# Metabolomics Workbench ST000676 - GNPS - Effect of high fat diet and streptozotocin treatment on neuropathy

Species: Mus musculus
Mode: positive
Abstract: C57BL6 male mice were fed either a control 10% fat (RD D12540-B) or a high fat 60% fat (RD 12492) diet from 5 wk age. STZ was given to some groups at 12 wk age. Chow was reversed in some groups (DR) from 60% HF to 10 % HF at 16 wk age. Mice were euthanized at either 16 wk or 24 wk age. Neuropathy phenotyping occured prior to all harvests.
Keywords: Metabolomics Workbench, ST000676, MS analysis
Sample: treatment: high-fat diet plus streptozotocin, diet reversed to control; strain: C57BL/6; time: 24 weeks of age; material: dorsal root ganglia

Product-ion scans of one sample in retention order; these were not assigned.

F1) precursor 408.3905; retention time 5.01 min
71.0879 [3], 113.1329 [3], 149.0230 [100], 167.0338 [14], 261.1475 [4], 279.1590 [10], 391.2834 [66], 408.3867 [20]

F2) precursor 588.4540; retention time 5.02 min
60.0839 [2], 101.1146 [1], 102.1291 [22], 120.9672 [2], 164.0123 [1], 198.1208 [2], 251.1710 [1], 310.3072 [5], 310.3401 [10], 310.3595 [7], 425.3294 [2], 487.3197 [1], 487.3384 [1], 545.3290 [3], 545.3705 [5], 553.4293 [2], 588.4581 [100]

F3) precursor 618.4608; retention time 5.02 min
88.1163 [6], 132.1376 [77], 139.1064 [2], 149.0257 [5], 339.3710 [7], 340.3184 [10], 340.3899 [38], 340.4054 [15], 366.3972 [3], 455.3171 [11], 560.4508 [3], 560.4926 [22], 601.3809 [7], 601.4830 [3], 618.4589 [100]

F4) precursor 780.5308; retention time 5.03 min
184.0730 [4], 264.2691 [13], 377.3476 [3], 413.2460 [6], 502.5002 [9], 520.4784 [3], 520.5143 [24], 621.4963 [7], 639.5007 [11], 650.4359 [5], 682.5664 [79], 700.5323 [4], 700.5513 [2], 700.5852 [17], 700.6149 [2], 762.5316 [8], 763.5103 [5], 780.5402 [100]

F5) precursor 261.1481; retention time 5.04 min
98.9778 [100], 99.9799 [63], 139.9993 [52], 141.0148 [13], 158.9999 [7], 159.0424 [42], 159.0880 [14], 160.0004 [21], 160.0145 [31], 201.0630 [8], 203.1146 [16], 220.0783 [33]

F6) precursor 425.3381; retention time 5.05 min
88.1136 [7], 99.0436 [3], 102.1308 [2], 283.3157 [9], 313.1859 [6], 327.3400 [8], 338.3496 [5], 352.3446 [2], 365.1529 [2], 365.4173 [2], 369.2416 [9], 369.2527 [4], 393.3734 [3], 407.2745 [9], 407.4179 [4], 408.3472 [4], 408.4032 [9], 425.3414 [100]

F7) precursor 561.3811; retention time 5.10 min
59.0641 [15], 88.1157 [2], 356.3768 [2], 561.3863 [100]

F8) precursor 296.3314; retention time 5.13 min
121.0286 [3], 149.0229 [100], 205.0858 [17], 279.1594 [18], 296.3315 [39]

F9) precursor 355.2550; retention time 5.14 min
95.0881 [4], 135.1159 [3], 149.0230 [2], 149.1367 [2], 153.1249 [3], 268.2585 [2], 285.3368 [10], 296.3269 [6], 303.3013 [4], 303.3239 [3], 312.3660 [6], 313.3325 [4], 321.3122 [9], 337.1929 [2], 337.3546 [6], 338.3437 [100], 338.3878 [10], 355.2527 [9]

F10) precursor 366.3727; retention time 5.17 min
88.1133 [100], 279.0932 [2], 284.2936 [2], 366.3737 [37]

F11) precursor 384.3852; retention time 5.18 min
59.0515 [1], 62.0659 [1], 280.3019 [1], 282.3139 [7], 296.2944 [14], 296.3399 [1], 298.3080 [2], 302.1432 [2], 310.3098 [1], 310.3256 [1], 313.3243 [1], 324.3778 [1], 327.3448 [1], 366.3709 [3], 366.3974 [1], 366.4149 [1], 367.3663 [11], 384.3888 [100]

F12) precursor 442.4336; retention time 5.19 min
59.0635 [17], 155.0095 [6], 296.2837 [12], 327.2993 [7], 369.3922 [14], 384.3781 [6], 384.3873 [9], 401.3218 [8], 407.2498 [22], 407.3768 [12], 424.3896 [8], 424.4033 [21], 424.4702 [8], 425.1873 [6], 425.2644 [10], 425.3328 [10], 425.3686 [17], 442.4365 [100]

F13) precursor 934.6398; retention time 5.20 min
415.1776 [3], 471.2396 [6], 527.3002 [9], 563.2330 [2], 581.2332 [6], 583.3567 [2], 619.2827 [2], 637.3029 [7], 639.4253 [2], 675.3493 [5], 693.3693 [11], 731.4149 [7], 749.4300 [19], 787.4595 [2], 805.4848 [5], 843.5219 [1], 861.5413 [3], 934.6393 [100]

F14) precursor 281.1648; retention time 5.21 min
121.0286 [3], 122.0324 [4], 127.0854 [2], 149.0226 [58], 150.0262 [85], 151.0278 [100], 205.0824 [4], 206.0886 [9], 207.0902 [17], 281.1619 [31]

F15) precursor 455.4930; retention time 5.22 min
88.1122 [34], 284.2934 [9], 284.3091 [3], 368.3891 [100], 413.2621 [4], 414.2686 [49], 414.3011 [4], 438.4453 [4], 455.4903 [40]

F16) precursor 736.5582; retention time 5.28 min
184.0725 [17], 368.3867 [2], 678.5065 [100], 736.5591 [33]

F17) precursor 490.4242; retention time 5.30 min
100.1119 [13], 165.0914 [72], 179.1126 [4], 205.1216 [4], 305.1274 [9], 361.1849 [8], 361.2034 [8], 417.2578 [17], 429.3700 [17], 429.3874 [8], 455.3170 [5], 455.3591 [4], 463.4938 [6], 472.3604 [4], 472.4090 [5], 473.2903 [5], 473.3197 [50], 490.4171 [100]

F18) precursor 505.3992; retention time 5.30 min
59.0635 [18], 432.2648 [4], 447.4156 [3], 487.4582 [3], 488.3297 [5], 505.4024 [100]

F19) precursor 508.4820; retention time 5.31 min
59.0663 [7], 88.1100 [4], 191.1054 [6], 312.3593 [15], 367.2905 [4], 473.3978 [4], 490.4435 [11], 491.4176 [4], 508.4785 [100]

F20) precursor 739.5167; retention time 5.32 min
162.9547 [1], 312.3572 [2], 313.3674 [1], 400.3829 [1], 503.2858 [1], 549.4905 [4], 550.4878 [11], 550.5087 [3], 550.5441 [1], 556.4373 [1], 556.4488 [1], 556.4611 [1], 680.4479 [15], 722.5225 [1], 739.5117 [100]

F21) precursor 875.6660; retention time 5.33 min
184.0723 [9], 312.3611 [6], 382.3680 [4], 598.5148 [2], 598.5377 [2], 599.5092 [1], 599.5339 [2], 601.5643 [2], 689.6481 [5], 690.6434 [49], 701.5428 [12], 701.5694 [23], 701.6058 [4], 788.4762 [2], 858.5110 [2], 875.6603 [100]

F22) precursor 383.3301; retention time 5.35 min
301.1411 [14], 331.3387 [6], 342.3621 [2], 349.3486 [11], 366.3743 [100], 383.3300 [56]

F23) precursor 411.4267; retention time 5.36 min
59.0653 [4], 110.0592 [4], 114.0922 [10], 301.1478 [4], 322.3073 [16], 322.3242 [3], 323.3114 [61], 327.2906 [7], 340.3400 [6], 341.3647 [8], 352.3612 [11], 369.3564 [3], 376.3469 [6], 376.3664 [5], 393.3767 [4], 393.4297 [100], 393.4786 [3], 394.3916 [37]

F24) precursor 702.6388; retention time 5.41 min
184.0734 [14], 312.3631 [100], 702.6339 [17]

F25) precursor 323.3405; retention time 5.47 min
57.0788 [1], 71.0872 [1], 84.0806 [1], 98.9782 [1], 123.1195 [1], 127.0813 [1], 239.1366 [1], 239.1551 [1], 240.1548 [3], 262.9831 [9], 265.1692 [2], 304.9060 [1], 305.3209 [2], 323.3426 [100]

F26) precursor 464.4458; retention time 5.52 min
71.0879 [6], 74.0982 [19], 85.1000 [7], 111.0919 [5], 141.1638 [7], 149.0218 [26], 165.0905 [7], 167.0343 [7], 252.2726 [5], 264.2685 [25], 289.1818 [12], 307.1880 [7], 339.3470 [7], 429.3773 [30], 446.4435 [24], 447.3476 [100], 447.4091 [23], 464.4458 [72]

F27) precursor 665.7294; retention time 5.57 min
312.3627 [100], 326.3763 [35], 354.3737 [3], 550.4875 [3], 665.7285 [27]

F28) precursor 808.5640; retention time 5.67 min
184.0724 [13], 222.0893 [1], 264.2690 [4], 341.1218 [1], 530.5327 [2], 537.3427 [3], 548.5264 [1], 548.5469 [4], 550.3594 [2], 621.4365 [2], 623.5027 [4], 649.4297 [1], 650.4379 [6], 666.4376 [2], 710.5928 [21], 728.6038 [6], 790.5353 [1], 808.5696 [100]

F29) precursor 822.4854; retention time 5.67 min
385.2574 [1], 385.2768 [1], 389.3025 [1], 623.5031 [1], 637.5198 [10], 639.4706 [1], 649.5096 [1], 649.5240 [1], 724.5341 [1], 764.6137 [3], 822.4855 [100]

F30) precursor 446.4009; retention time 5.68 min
58.0694 [1], 100.0778 [1], 137.1311 [1], 139.1161 [1], 185.1203 [2], 187.1238 [1], 254.2878 [1], 280.3021 [1], 282.3189 [11], 296.2911 [1], 296.3296 [2], 308.3051 [1], 324.3282 [10], 361.1976 [1], 428.3884 [28], 429.3665 [1], 429.3968 [3], 446.3998 [100]
